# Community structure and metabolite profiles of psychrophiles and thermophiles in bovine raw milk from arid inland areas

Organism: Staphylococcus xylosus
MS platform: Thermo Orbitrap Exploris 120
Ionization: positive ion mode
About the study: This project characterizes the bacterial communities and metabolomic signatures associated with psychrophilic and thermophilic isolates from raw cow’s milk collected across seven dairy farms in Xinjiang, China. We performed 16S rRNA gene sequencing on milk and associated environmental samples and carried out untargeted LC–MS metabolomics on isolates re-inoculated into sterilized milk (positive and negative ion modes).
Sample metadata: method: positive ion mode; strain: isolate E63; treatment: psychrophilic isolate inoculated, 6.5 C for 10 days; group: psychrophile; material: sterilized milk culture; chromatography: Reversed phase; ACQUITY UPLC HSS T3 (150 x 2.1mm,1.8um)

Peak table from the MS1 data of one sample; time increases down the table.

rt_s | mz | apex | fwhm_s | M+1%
48 | 161.0233 | 2.1e5 | 3 | -
48 | 704.2147 | 2.0e5 | 2 | 80
48 | 219.0270 | 2.0e5 | 2 | -
48 | 395.1165 | 1.9e5 | 3 | -
48 | 210.5334 | 1.9e5 | 2 | -
48 | 369.0863 | 1.8e5 | 3 | -
48 | 875.2721 | 1.8e5 | 2 | 59
48 | 316.0167 | 1.6e5 | 3 | -
48 | 454.0614 | 1.6e5 | 2 | -
48 | 277.0013 | 1.6e5 | 3 | -
48 | 147.5173 | 1.5e5 | 3 | -
48 | 184.9774 | 1.5e5 | 3 | -
48 | 410.0518 | 1.5e5 | 3 | -
48 | 122.5371 | 1.4e5 | 3 | -
48 | 132.0769 | 1.4e5 | 2 | -
48 | 657.1254 | 1.3e5 | 1 | -
48 | 205.0686 | 1.3e5 | 2 | -
48 | 120.0657 | 1.2e5 | 3 | -
48 | 309.5705 | 1.2e5 | 2 | -
48 | 134.0450 | 1.1e5 | 3 | -
48 | 183.0503 | 1.1e5 | 2 | -
48 | 293.0638 | 1.1e5 | 2 | -
48 | 405.5446 | 1.1e5 | 2 | -
48 | 187.0791 | 9.6e4 | 2 | -
48 | 152.0179 | 8.9e4 | 2 | -
48 | 363.0904 | 8.6e4 | 2 | -
48 | 271.0817 | 8.6e4 | 2 | -
48 | 736.1567 | 8.2e4 | 2 | -
48 | 439.0488 | 7.9e4 | 3 | -
48 | 222.0379 | 7.7e4 | 3 | -
48 | 162.1127 | 7.0e4 | 4 | -
48 | 282.0875 | 2.8e5 | 2 | 49
48 | 243.9668 | 2.6e5 | 4 | -
48 | 292.0086 | 2.5e5 | 3 | -
48 | 280.5535 | 2.4e5 | 3 | -
48 | 343.1241 | 2.3e5 | 3 | -
48 | 159.0767 | 2.2e5 | 3 | -
48 | 190.0200 | 2.1e5 | 2 | -
48 | 406.0496 | 2.1e5 | 2 | -
48 | 378.0917 | 1.9e5 | 2 | -
48 | 487.0736 | 1.9e5 | 2 | 50
48 | 355.0331 | 1.8e5 | 2 | -
48 | 229.9881 | 1.7e5 | 3 | -
48 | 140.5100 | 1.5e5 | 3 | -
48 | 282.9963 | 1.5e5 | 4 | -
48 | 180.9824 | 1.4e5 | 4 | -
48 | 292.0541 | 1.3e5 | 2 | -
48 | 210.0286 | 1.1e5 | 3 | -
48 | 317.0197 | 1.1e5 | 3 | -
48 | 756.1624 | 1.1e5 | 2 | -
48 | 457.2049 | 1.0e5 | 2 | -
48 | 387.0407 | 1.0e5 | 3 | -
48 | 406.1325 | 1.0e5 | 2 | -
48 | 300.0607 | 9.7e4 | 2 | -
48 | 373.0826 | 9.6e4 | 2 | -
48 | 102.0551 | 8.6e4 | 5 | -
48 | 321.9991 | 8.5e4 | 3 | -
48 | 141.0148 | 8.2e4 | 3 | -
48 | 120.5014 | 8.0e4 | 3 | -
48 | 284.9919 | 7.8e4 | 3 | -
48 | 246.0588 | 7.8e4 | 2 | -
48 | 215.0135 | 7.7e4 | 4 | -
48 | 133.9749 | 6.8e4 | 6 | -
48 | 279.0008 | 6.6e4 | 2 | -
48 | 404.0554 | 6.5e4 | 1 | -
48 | 260.0066 | 6.2e4 | 3 | -
48 | 403.0562 | 5.9e4 | 2 | -
48 | 239.9959 | 5.8e4 | 2 | -
48 | 208.9442 | 5.5e4 | 3 | -
48 | 209.9841 | 5.2e4 | 4 | -
48 | 335.0955 | 3.7e5 | 3 | 16
48 | 151.0391 | 3.3e5 | 3 | -
48 | 233.0636 | 2.7e5 | 3 | -
48 | 112.0507 | 2.6e5 | 2 | -
48 | 167.9740 | 2.5e5 | 3 | -
48 | 412.0505 | 2.2e5 | 3 | -
48 | 261.9776 | 2.0e5 | 3 | -
48 | 114.0663 | 1.8e5 | 5 | -
48 | 231.9871 | 1.7e5 | 4 | -
48 | 284.0249 | 1.7e5 | 3 | -
48 | 276.0173 | 1.5e5 | 3 | -
48 | 235.0793 | 1.4e5 | 2 | -
48 | 462.1143 | 1.2e5 | 2 | -
48 | 416.1777 | 1.2e5 | 1 | -
48 | 254.9498 | 1.2e5 | 3 | -
48 | 198.9692 | 1.1e5 | 3 | -
48 | 256.9986 | 1.1e5 | 3 | -
48 | 251.0347 | 1.0e5 | 4 | -
48 | 186.9689 | 1.0e5 | 3 | -
48 | 307.0114 | 8.8e4 | 3 | -
48 | 228.5438 | 8.5e4 | 2 | -
48 | 149.5153 | 8.2e4 | 3 | -
48 | 197.0013 | 7.4e4 | 3 | -
48 | 322.0192 | 6.8e4 | 2 | -
48 | 157.9745 | 6.7e4 | 4 | -
48 | 131.5423 | 6.7e4 | 3 | -
48 | 517.0855 | 6.4e4 | 3 | -
48 | 226.9547 | 6.4e4 | 3 | -
48 | 194.1390 | 6.1e4 | 3 | -
48 | 213.9766 | 5.0e4 | 3 | -
48 | 384.1505 | 4.7e4 | 4 | -
48 | 148.0971 | 4.7e4 | 3 | -
49 | 206.0461 | 3.6e5 | 1 | -
49 | 197.9614 | 3.0e5 | 3 | -
49 | 139.5122 | 2.9e5 | 3 | -
49 | 148.5176 | 2.5e5 | 3 | -
49 | 236.9391 | 2.3e5 | 4 | -
49 | 349.1112 | 2.1e5 | 2 | -
49 | 200.0255 | 2.0e5 | 3 | -
49 | 168.0658 | 1.8e5 | 3 | -
49 | 185.9613 | 1.4e5 | 3 | -
49 | 180.0870 | 1.2e5 | 2 | -
49 | 486.2070 | 1.0e5 | 2 | -
49 | 216.9799 | 9.7e4 | 3 | -
49 | 146.0814 | 9.4e4 | 4 | -
49 | 175.1080 | 9.4e4 | 1 | -
49 | 164.0920 | 8.9e4 | 4 | -
49 | 487.2139 | 8.6e4 | 1 | -
49 | 777.1357 | 8.0e4 | 2 | -
49 | 390.1611 | 8.0e4 | 2 | -
49 | 445.0875 | 7.3e4 | 3 | -
49 | 115.0392 | 5.5e4 | 1 | -
49 | 465.2085 | 5.0e4 | 1 | -
49 | 178.0713 | 4.8e4 | 2 | -
49 | 204.0870 | 4.4e5 | 3 | -
49 | 222.1128 | 3.5e5 | 7 | 16
49 | 152.0569 | 1.7e5 | 2 | -
49 | 198.0976 | 1.5e5 | 2 | -
49 | 186.0764 | 1.4e5 | 3 | -
49 | 138.0552 | 1.3e5 | 3 | -
49 | 222.0978 | 1.3e5 | 2 | -
49 | 775.1358 | 1.2e5 | 2 | -
49 | 305.0851 | 1.0e5 | 3 | -
49 | 173.9611 | 9.9e4 | 5 | -
49 | 774.1279 | 7.6e4 | 2 | -
49 | 162.0764 | 7.1e4 | 4 | -
49 | 119.0453 | 5.4e4 | 2 | -
49 | 265.0236 | 1.7e5 | 5 | -
49 | 311.9941 | 5.8e4 | 1 | -
49 | 167.9988 | 4.9e4 | 4 | -
49 | 237.0630 | 4.5e4 | 1 | -
49 | 270.9673 | 1.9e5 | 3 | -
49 | 116.0175 | 1.4e5 | 2 | -
49 | 146.0927 | 1.1e5 | 2 | -
49 | 272.9658 | 1.0e5 | 2 | -
49 | 103.5093 | 9.2e4 | 2 | -
49 | 488.0838 | 8.6e4 | 2 | -
49 | 437.0171 | 8.5e4 | 2 | -
49 | 388.1823 | 8.3e4 | 1 | -
49 | 143.0817 | 8.1e4 | 2 | -
49 | 317.0349 | 7.5e4 | 2 | -
49 | 271.9565 | 6.4e4 | 2 | -
49 | 174.9768 | 5.7e4 | 3 | -
49 | 235.9984 | 5.5e4 | 2 | -
49 | 297.0766 | 4.3e4 | 1 | -
49 | 469.9866 | 4.3e4 | 2 | -
50 | 205.9877 | 2.2e5 | 2 | -
50 | 432.0119 | 1.6e5 | 2 | -
50 | 269.9594 | 1.6e5 | 3 | -
50 | 326.0303 | 1.5e5 | 2 | -
50 | 188.0008 | 1.3e5 | 3 | -
50 | 144.1022 | 1.2e5 | 3 | -
50 | 156.0364 | 1.0e5 | 2 | -
50 | 170.9613 | 7.2e4 | 4 | -
50 | 169.9903 | 6.8e4 | 3 | -
50 | 151.9411 | 4.9e4 | 3 | -
50 | 305.9361 | 4.8e4 | 2 | -
50 | 247.1407 | 4.5e4 | 2 | -
50 | 191.9720 | 3.8e5 | 3 | -
50 | 178.1230 | 3.4e5 | 2 | -
50 | 347.0956 | 1.1e5 | 3 | -
50 | 467.9891 | 6.4e4 | 2 | -
50 | 238.0139 | 5.6e4 | 1 | -
50 | 104.5095 | 5.4e4 | 2 | -
50 | 434.0087 | 5.1e4 | 2 | -
50 | 149.9406 | 3.5e5 | 4 | -
50 | 174.9533 | 3.0e5 | 5 | -
50 | 130.0977 | 1.8e5 | 2 | -
50 | 188.0921 | 1.6e5 | 2 | -
50 | 133.9271 | 1.5e5 | 5 | -
50 | 174.9572 | 1.5e5 | 3 | -
50 | 189.9595 | 1.3e5 | 3 | -
50 | 151.9376 | 1.2e5 | 4 | -
50 | 115.0173 | 8.6e4 | 3 | -
50 | 181.9431 | 6.7e4 | 2 | -
50 | 282.1201 | 5.2e4 | 2 | -
50 | 145.9664 | 5.1e4 | 2 | -
50 | 112.0871 | 4.3e4 | 1 | -
51 | 189.0736 | 1.3e5 | 1 | -
51 | 176.9532 | 1.1e5 | 3 | -
51 | 166.9433 | 8.4e4 | 2 | -
51 | 139.0426 | 7.9e4 | 1 | -
51 | 133.9304 | 7.1e4 | 3 | -
51 | 163.1233 | 5.2e4 | 1 | -
51 | 174.1492 | 5.0e4 | 3 | -
51 | 303.1557 | 4.9e4 | 1 | -
51 | 167.9778 | 4.9e4 | 1 | -
51 | 258.8870 | 4.9e4 | 4 | -
51 | 217.0686 | 1.8e5 | 2 | -
51 | 102.0911 | 1.3e5 | 1 | -
